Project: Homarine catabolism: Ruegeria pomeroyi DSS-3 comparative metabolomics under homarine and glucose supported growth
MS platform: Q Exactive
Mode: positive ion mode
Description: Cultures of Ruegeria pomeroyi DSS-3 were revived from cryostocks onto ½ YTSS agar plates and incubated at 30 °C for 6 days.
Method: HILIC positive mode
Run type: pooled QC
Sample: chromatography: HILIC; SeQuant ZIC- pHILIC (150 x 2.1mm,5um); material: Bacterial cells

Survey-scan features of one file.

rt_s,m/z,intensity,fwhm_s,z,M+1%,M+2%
1390,125.0379,2.8e4,34,-,-,-
1390,96.9577,1.2e5,32,-,-,-
1390,142.9480,5.0e4,60,-,-,-
1391,197.0087,2.2e4,48,-,-,-
1391,136.9497,5.8e4,68,-,-,-
1391,102.1281,5.1e4,33,-,-,-
1393,122.0064,3.4e4,91,-,-,-
1394,137.9838,1.4e5,173,-,-,-
1394,203.9555,8.0e4,149,-,-,-
1394,61.0421,1.8e4,22,-,-,-
1394,164.9299,3.5e4,70,-,-,-
1395,166.0644,2.2e4,73,-,-,-
1395,182.0234,4.1e4,107,-,-,-
1395,297.9599,3.1e4,62,-,-,-
1396,220.9252,2.2e4,67,-,-,-
1396,453.9024,2.1e4,96,-,-,-
1397,218.9840,3.6e4,52,-,-,-
1397,92.0373,4.3e4,2,-,-,-
1399,217.9499,3.5e4,63,-,-,-
1399,239.9321,1.9e4,39,-,-,-
1399,256.9833,2.0e4,67,-,-,-
1400,374.9032,3.2e4,122,-,-,-
1402,273.9598,2.5e4,124,-,-,-
1402,116.0021,1.1e5,28,-,-,-
1402,92.0373,3.7e4,2,-,-,-
1403,197.0169,5.3e4,119,-,-,-
1403,124.0413,2.5e4,14,-,-,-
1405,92.0373,3.5e4,1,-,-,-
1405,111.0686,2.0e4,31,-,-,-
1406,378.9004,2.3e4,100,-,-,-
1407,74.0607,1.4e5,15,-,-,-
1407,92.0373,3.2e4,2,-,-,-
1408,92.0374,3.1e4,16,-,-,-
1409,123.1169,1.8e4,3,-,-,-
1409,274.9939,2.0e4,65,-,-,-
1410,311.9446,2.3e4,82,-,-,-
1410,124.0413,2.1e4,3,-,-,-
1410,130.0499,5.7e4,32,-,-,-
1412,96.9577,1.0e5,4,-,-,-
1412,165.0673,1.9e4,51,-,-,-
1413,452.8810,2.3e4,55,1,28,-
1415,124.0412,2.2e4,5,-,-,-
1415,181.9387,4.2e4,31,-,-,-
1416,124.0870,3.8e4,17,-,-,-
1417,346.9818,2.6e4,79,-,-,-
1418,351.9372,3.8e4,83,1,19,-
1419,77.0393,2.1e4,12,-,-,-
1419,373.9450,1.8e4,48,-,-,-
1421,123.1169,1.9e4,11,-,-,-
1421,130.0499,7.6e4,14,-,-,-
1421,103.0869,1.4e5,8,-,-,-
1421,124.0411,2.4e4,3,-,-,-
1423,198.0009,5.3e4,138,-,-,-
1426,124.0413,2.3e4,5,-,-,-
1426,102.0917,6.0e4,198,-,-,-
1427,90.0554,2.6e4,13,-,-,-
1428,60.0581,6.6e4,67,-,-,-
1428,257.9675,2.1e4,61,-,-,-
1429,119.0397,1.2e5,129,-,-,-
1429,88.0762,9.1e4,58,-,-,-
1429,102.0342,3.9e4,29,-,-,-
1429,77.0394,2.6e4,8,-,-,-
1430,136.9497,5.4e4,3,-,-,-
1431,123.1169,2.0e4,7,-,-,-
1431,124.0870,6.0e4,17,-,-,-
1431,139.0977,2.3e4,4,-,-,-
1431,124.0414,2.1e4,5,-,-,-
1432,111.0807,1.9e4,51,-,-,-
1432,272.1425,4.8e4,225,-,-,-
1432,142.0037,2.4e4,12,-,-,-
1433,60.0581,7.4e4,20,-,-,-
1433,123.1168,2.2e4,2,-,-,-
1434,252.0453,3.1e4,21,-,-,-
1434,136.9498,5.4e4,2,-,-,-
1435,123.1169,2.3e4,2,-,-,-
1436,123.0554,4.6e4,9,-,-,-
1437,96.9577,1.2e5,25,-,-,-
1437,137.0501,6.1e4,65,-,-,-
1437,123.1167,2.1e4,2,-,-,-
1439,99.0557,5.6e4,16,-,-,-
1440,128.0819,4.2e4,13,-,-,-
1440,140.0211,4.1e4,244,-,-,-
1440,94.0455,2.4e4,4,-,-,-
1441,136.9497,5.8e4,15,-,-,-
1441,167.0127,3.5e4,127,-,-,-
1441,77.0393,3.2e4,15,-,-,-
1442,102.1281,6.2e4,64,-,-,-
1442,139.0977,3.6e4,9,-,-,-
1442,195.9742,2.0e4,5,-,-,-
1444,124.0412,2.6e4,4,-,-,-
1445,123.1169,2.6e4,8,-,-,-
1446,89.0714,4.6e4,19,-,-,-
1446,110.0715,3.6e4,30,-,-,-
1447,77.0393,3.1e4,4,-,-,-
1448,114.0664,7.4e4,16,-,-,-
1448,102.0134,2.4e4,53,-,-,-
1449,76.0399,1.3e5,16,-,-,-
1449,124.0870,1.1e5,15,-,-,-
1449,124.0415,2.3e4,2,-,-,-
1449,155.9818,2.1e4,42,-,-,-
1449,123.1169,2.1e4,4,-,-,-
1450,123.0554,5.1e4,9,-,-,-
1450,182.0775,3.0e4,82,-,-,-
1450,120.9724,3.1e4,18,-,-,-
1451,124.0870,1.1e5,2,-,-,-
1451,139.0977,5.5e4,5,-,-,-
1452,60.0581,6.6e4,3,-,-,-
1452,136.9497,6.1e4,6,-,-,-
1452,124.0870,1.0e5,1,-,-,-
1453,143.0107,2.5e4,139,-,-,-
1453,124.0413,2.3e4,5,-,-,-
1453,125.9863,2.3e4,73,-,-,-
1453,124.0870,1.2e5,2,-,-,-
1454,143.0484,1.9e4,37,-,-,-
1455,100.0247,4.8e4,47,-,-,-
1456,125.0379,3.0e4,65,-,-,-
1458,136.9498,6.3e4,6,-,-,-
1458,124.0412,2.7e4,3,-,-,-
1458,233.9675,3.6e4,114,-,-,-
1459,102.0342,4.4e4,45,-,-,-
1459,139.0977,6.4e4,16,-,-,-
1459,137.0501,5.9e4,13,-,-,-
1460,170.9252,3.9e4,64,-,-,-
1460,179.0102,2.9e4,29,-,-,-
1460,111.0807,1.8e4,4,-,-,-
1461,195.0652,2.1e4,27,-,-,-
1461,181.0477,2.0e4,20,-,-,-
1461,102.1281,4.9e4,36,-,-,-
1461,77.0393,3.3e4,14,-,-,-
1462,171.9592,5.5e4,122,-,-,-
1462,148.0603,6.2e4,64,-,-,-
1462,77.0393,3.9e4,10,-,-,-
1462,124.0870,1.3e5,9,-,-,-
1463,96.0529,4.5e4,47,-,-,-
1463,111.0555,4.4e4,16,-,-,-
1463,135.1016,3.9e4,81,-,-,-
1463,124.0412,2.3e4,6,-,-,-
1464,159.0614,1.9e4,16,-,-,-
1464,86.0844,7.1e4,21,-,-,-
1464,136.9497,6.4e4,8,-,-,-
1464,138.0341,3.6e4,51,-,-,-
1464,112.0620,2.0e4,36,-,-,-
1464,159.0076,2.6e4,27,-,-,-
1465,274.9439,2.8e4,75,-,-,-
1466,90.5263,3.1e4,35,-,-,-
1466,123.1169,2.5e4,13,-,-,-
1466,229.0722,2.5e4,32,-,-,-
1466,175.0389,1.9e4,19,-,-,-
1467,60.0581,7.2e4,44,-,-,-
1467,111.0394,4.2e4,44,-,-,-
1467,142.9962,2.8e4,3,-,-,-
1467,100.0397,3.5e4,50,-,-,-
1467,169.1222,2.7e4,9,-,-,-
1467,82.0144,2.2e4,49,-,-,-
1467,111.0555,4.2e4,4,-,-,-
1468,245.0953,4.9e4,97,-,-,-
1468,124.0412,2.1e4,4,-,-,-
1468,462.1460,1.9e4,12,-,-,-
1468,140.0211,4.0e4,26,-,-,-
1468,123.1168,2.5e4,3,-,-,-
1468,111.0808,2.3e4,31,-,-,-
1469,161.0500,1.1e5,128,-,-,-
1469,84.0449,8.7e4,33,-,-,-
1469,174.0009,3.8e4,105,-,-,-
1469,220.9194,2.2e4,26,-,-,-
1470,88.0762,1.2e5,40,-,-,-
1470,179.0605,4.2e4,60,-,-,-
1471,144.1130,3.4e4,8,-,-,-
1471,127.0615,2.4e4,51,-,-,-
1471,82.0269,2.0e4,17,-,-,-
1471,61.0421,6.5e4,46,-,-,-
1472,138.1025,2.6e4,26,-,-,-
1472,98.9951,2.1e4,23,-,-,-
1473,111.0555,3.9e4,3,-,-,-
1473,104.9081,1.9e4,22,-,-,-
1473,124.0411,2.2e4,6,-,-,-
1473,113.0460,3.7e4,70,-,-,-
1473,141.0508,9.0e4,118,-,-,-
1473,296.9259,2.3e4,19,-,-,-
1474,136.9497,6.3e4,7,-,-,-
1474,86.0844,8.1e4,11,-,-,-
1474,99.5315,3.4e4,16,-,-,-
1474,186.1487,2.0e4,20,-,-,-
1475,123.1169,2.4e4,5,-,-,-
1475,127.0752,1.8e4,3,-,-,-
1475,124.0414,1.9e4,3,-,-,-
1476,210.0582,5.9e4,78,-,-,-
1476,236.8970,5.1e4,70,-,-,-
1477,111.0555,4.1e4,5,-,-,-
1477,122.0064,3.5e4,38,-,-,-
1477,186.9439,3.0e4,70,-,-,-
1479,137.0501,6.2e4,29,-,-,-
1479,61.0512,2.0e4,2,-,-,-
1479,103.0506,3.2e4,28,-,-,-
1479,142.0610,2.3e4,5,-,-,-
1480,97.0652,1.7e4,3,-,-,-
1481,152.1280,3.7e4,86,-,-,-
1481,96.0240,2.0e4,62,-,-,-
1481,134.0125,3.8e4,50,-,-,-
1481,107.0858,2.8e4,29,-,-,-
1481,101.9846,1.8e4,13,-,-,-
1482,123.1169,2.7e4,8,-,-,-
1482,88.0762,1.2e5,7,1,7,-
1482,124.0409,2.0e4,4,-,-,-
1482,86.0844,8.4e4,3,-,-,-
1482,226.0531,2.6e4,38,-,-,-
1483,115.0949,3.5e4,212,-,-,-
1483,130.9329,6.5e4,79,-,-,-
1483,77.0393,3.6e4,13,-,-,-
1484,116.0820,1.0e5,42,-,-,-
1484,151.1117,2.1e4,18,-,-,-
1484,109.1015,2.1e4,17,-,-,-
1485,140.9972,3.0e4,105,-,-,-
1485,279.1589,2.7e4,39,-,-,-
1485,90.0918,6.8e4,136,-,-,-
1485,236.0719,6.3e4,86,-,-,-
1486,107.0706,3.1e4,79,-,-,-
1486,141.0770,2.4e4,26,-,-,-
1486,111.0555,4.7e4,7,-,-,-
1486,170.0269,2.8e4,88,-,-,-
1486,62.0608,9.9e4,122,-,-,-
1486,77.0394,4.2e4,8,-,-,-
1486,119.0686,9.0e4,116,-,-,-
1486,259.1472,5.5e4,73,-,-,-
1486,171.1015,2.1e4,14,-,-,-
1486,229.1433,2.1e4,37,-,-,-
1486,167.1066,1.9e4,17,-,-,-
1487,100.0247,4.7e4,22,-,-,-
1487,178.9029,3.1e4,74,-,-,-
1487,213.0983,3.8e4,32,-,-,-
1488,127.0479,3.2e4,32,-,-,-
1488,241.1545,2.3e4,15,-,-,-
1488,144.0655,2.1e4,20,-,-,-
1489,115.0756,2.2e4,4,-,-,-
1489,96.0529,4.8e4,24,-,-,-
1489,217.1069,2.5e4,58,-,-,-
1489,199.1692,2.3e4,9,-,-,-
1490,124.0969,2.5e4,81,-,-,-
1490,120.0237,1.3e5,93,-,-,-
1490,139.0977,7.7e4,28,-,-,-
1490,95.0860,2.3e4,38,-,-,-
1490,155.1066,2.0e4,17,-,-,-
1490,218.9484,1.8e4,8,-,-,-
1490,143.9967,2.0e4,14,-,-,-
1490,304.2479,2.2e4,23,-,-,-
1491,62.9824,8.7e4,271,-,-,-
1491,124.0412,2.4e4,8,-,-,-
1491,123.1169,2.3e4,2,-,-,-
1492,102.0342,4.6e4,19,-,-,-
1492,302.8686,2.0e4,52,-,-,-
1492,86.0844,8.7e4,9,-,-,-
1492,112.0620,1.8e4,7,-,-,-
1492,218.8954,4.4e4,70,-,-,-
1492,142.0038,3.0e4,36,-,-,-
1492,118.1228,2.6e4,10,-,-,-
1492,141.0471,2.0e4,6,-,-,-
1493,202.9215,1.4e5,130,-,-,-
1493,140.0211,4.0e4,5,-,-,-
1493,211.9519,2.2e4,40,-,-,-
1494,234.9175,2.0e4,15,-,-,-
1494,198.0550,4.1e4,67,-,-,-
1494,123.1168,2.3e4,2,-,-,-
1494,180.9395,1.9e4,4,-,-,-
1494,418.8928,2.1e4,17,-,-,-
1495,62.0493,4.8e4,58,-,-,-
1495,273.1265,1.9e4,27,-,-,-
1495,85.0514,1.9e4,11,-,-,-
1495,123.1169,2.8e4,3,-,-,-
1495,124.0413,1.9e4,4,-,-,-
1496,97.0080,2.3e4,44,-,-,-
1497,136.9497,6.7e4,20,-,-,-
1497,268.8931,4.0e4,48,-,-,-
1497,151.0977,1.0e5,1,-,-,-
1497,111.0555,7.4e4,3,-,-,-
1497,148.0868,2.8e4,1,-,-,-
1497,172.0715,2.6e4,1,-,-,-
1497,204.1237,2.1e4,1,-,-,-
1499,99.0793,3.1e4,2,-,-,-
1499,99.0686,3.1e4,2,-,-,-
